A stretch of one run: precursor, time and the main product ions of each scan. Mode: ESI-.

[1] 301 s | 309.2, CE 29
tall (over 50%): 291.2
short (up to 15%): 154.9,171.1,193.0,265.2,292.1

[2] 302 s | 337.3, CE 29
tall (over 50%): 140.8
medium (15 to 50%): 123.0,125.0,195.0,319.0
short (up to 15%): 217.1

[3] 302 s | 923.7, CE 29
tall (over 50%): 299.1,751.4,761.7,837.5,856.7,879.5,902.5
medium (15 to 50%): 388.2,416.2,523.4,526.3,598.4,623.0,641.7,658.9,663.4,672.0,690.0,725.9,800.4,841.8,851.1,858.9,863.3,869.9,876.0,880.2,887.8,892.2,893.1,894.4,900.1,903.7,905.7,915.2,923.7

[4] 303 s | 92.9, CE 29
tall (over 50%): 92.7

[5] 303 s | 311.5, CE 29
tall (over 50%): 293.3
medium (15 to 50%): 171.1,201.0,275.2,294.3
short (up to 15%): 185.0,292.3

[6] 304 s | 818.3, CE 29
tall (over 50%): 697.5,756.5
medium (15 to 50%): 671.5,698.5
short (up to 15%): 741.4

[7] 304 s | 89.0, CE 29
tall (over 50%): 88.7
short (up to 15%): 87.8

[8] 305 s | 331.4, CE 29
tall (over 50%): 313.3
medium (15 to 50%): 314.4,331.2

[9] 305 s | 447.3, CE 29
tall (over 50%): 447.2
medium (15 to 50%): 417.1
short (up to 15%): 148.9,158.9,178.9,240.8,267.0,347.2,348.2,359.3,367.1,418.3,431.5,432.4

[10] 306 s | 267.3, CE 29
tall (over 50%): 223.1,249.1
medium (15 to 50%): 124.9,126.9,138.9,141.0,224.2
short (up to 15%): 122.9,143.1,151.1,185.1,207.1,231.2,250.1,267.2

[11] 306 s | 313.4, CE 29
tall (over 50%): 295.2
medium (15 to 50%): 296.3
short (up to 15%): 157.1,171.1,185.0,186.7,201.0,277.1,294.2

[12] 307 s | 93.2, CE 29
tall (over 50%): 92.8
short (up to 15%): 59.0,72.0,72.9,73.9

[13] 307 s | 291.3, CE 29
tall (over 50%): 185.0,273.0
medium (15 to 50%): 247.1
short (up to 15%): 125.0,171.0,186.1,193.0,197.0,209.1,274.1,289.2

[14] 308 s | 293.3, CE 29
tall (over 50%): 275.1
medium (15 to 50%): 171.0
short (up to 15%): 185.0

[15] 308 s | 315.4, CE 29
tall (over 50%): 297.3
medium (15 to 50%): 295.3,298.3
short (up to 15%): 171.1,279.2,296.5,311.2,313.2

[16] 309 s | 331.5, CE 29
tall (over 50%): 313.3
medium (15 to 50%): 314.3,331.2

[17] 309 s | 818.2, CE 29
tall (over 50%): 697.6,756.6
medium (15 to 50%): 671.5,698.5
short (up to 15%): 741.4

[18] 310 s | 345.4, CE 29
tall (over 50%): 313.3
medium (15 to 50%): 314.3,331.2
short (up to 15%): 332.3

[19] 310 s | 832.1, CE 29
tall (over 50%): 697.5,756.6
medium (15 to 50%): 671.5,741.7,770.5
short (up to 15%): 685.5,695.7,698.6,699.8,700.8,711.5,712.4,736.5,742.8,754.0,768.7,769.7,771.7,810.9

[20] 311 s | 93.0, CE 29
tall (over 50%): 92.8
short (up to 15%): 73.9,90.0

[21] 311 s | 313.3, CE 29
tall (over 50%): 295.2
medium (15 to 50%): 141.0,156.9,187.1,277.2,296.3
short (up to 15%): 153.1,155.0,168.9,171.0,249.2,251.2,267.1,269.1,278.3,293.0,294.1

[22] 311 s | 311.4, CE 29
tall (over 50%): 183.0,292.2,293.2
medium (15 to 50%): 155.0,248.2,249.2,251.3,267.2
short (up to 15%): 141.0,156.2,165.1,171.0,184.0,211.1,247.3,250.2,252.2,265.2,266.1,268.2,283.1,294.3,311.1

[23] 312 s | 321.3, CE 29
tall (over 50%): 303.2
medium (15 to 50%): 277.1
short (up to 15%): 165.1,263.1

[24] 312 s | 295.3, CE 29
tall (over 50%): 171.0,277.2
short (up to 15%): 172.0,179.0,186.1,251.2,278.2

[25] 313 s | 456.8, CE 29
tall (over 50%): 242.1,395.3
medium (15 to 50%): 172.7,209.0,297.2,312.9,327.2,352.2,384.2,393.2,411.3,412.3,413.3,425.1,427.1,437.4,438.2,439.2
short (up to 15%): 152.8,243.2,271.1,287.7,307.3,311.3,321.1,326.5,337.3,382.8,394.2,396.7,420.5,421.2,424.0,429.2,440.4,442.5

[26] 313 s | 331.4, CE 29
tall (over 50%): 313.3
medium (15 to 50%): 314.2,331.3

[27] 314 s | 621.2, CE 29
tall (over 50%): 537.1
short (up to 15%): 519.1,551.2,561.1,579.0

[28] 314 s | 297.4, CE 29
tall (over 50%): 279.2
medium (15 to 50%): 169.0,280.2
short (up to 15%): 170.1,183.1

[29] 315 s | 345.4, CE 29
tall (over 50%): 313.3
medium (15 to 50%): 314.3,331.3
short (up to 15%): 332.3

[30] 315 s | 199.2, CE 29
tall (over 50%): 199.1
short (up to 15%): 181.0,182.9

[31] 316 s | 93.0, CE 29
tall (over 50%): 92.8
short (up to 15%): 60.0,60.9,73.1,73.9

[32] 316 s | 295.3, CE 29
tall (over 50%): 155.1,251.1
medium (15 to 50%): 150.9,252.2,277.2
short (up to 15%): 124.9,136.9,138.9,140.9,170.9,185.0,235.1,259.2,278.2

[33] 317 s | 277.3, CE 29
tall (over 50%): 233.2
medium (15 to 50%): 234.2

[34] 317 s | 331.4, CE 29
tall (over 50%): 313.3
medium (15 to 50%): 314.3,331.2

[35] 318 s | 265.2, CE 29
tall (over 50%): 96.7
short (up to 15%): 265.0

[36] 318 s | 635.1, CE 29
tall (over 50%): 551.1
short (up to 15%): 533.0,575.0,593.0

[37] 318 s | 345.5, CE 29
tall (over 50%): 313.3
medium (15 to 50%): 314.2,331.4
short (up to 15%): 332.4

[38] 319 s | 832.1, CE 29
tall (over 50%): 699.6,741.8
medium (15 to 50%): 671.5,697.5,700.7,742.8,756.5
short (up to 15%): 537.4,684.8,698.7,741.2,754.4,755.3,770.5

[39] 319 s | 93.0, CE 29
tall (over 50%): 92.8
short (up to 15%): 61.0

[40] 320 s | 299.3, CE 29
tall (over 50%): 172.0,280.2
medium (15 to 50%): 156.9,171.0,253.3,254.3,281.2
short (up to 15%): 114.9,154.9,156.0,173.2,227.0,271.2,279.6,282.1,283.1,296.3,297.1,299.4

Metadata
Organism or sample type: Nicotiana tabacum
Preparation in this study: Lyophilized leaf (6 mg) extracted in methanol with recovery standards on a MicroLab STAR system; split for LC and GC. LC-MS on Thermo LTQ in positive and negative ion modes.
Material: leaf
Method: LC-MS negative ion mode, Thermo LTQ
Strain: White Burley
Dataset: M-CMV infected Nicotiana tabacum
Repository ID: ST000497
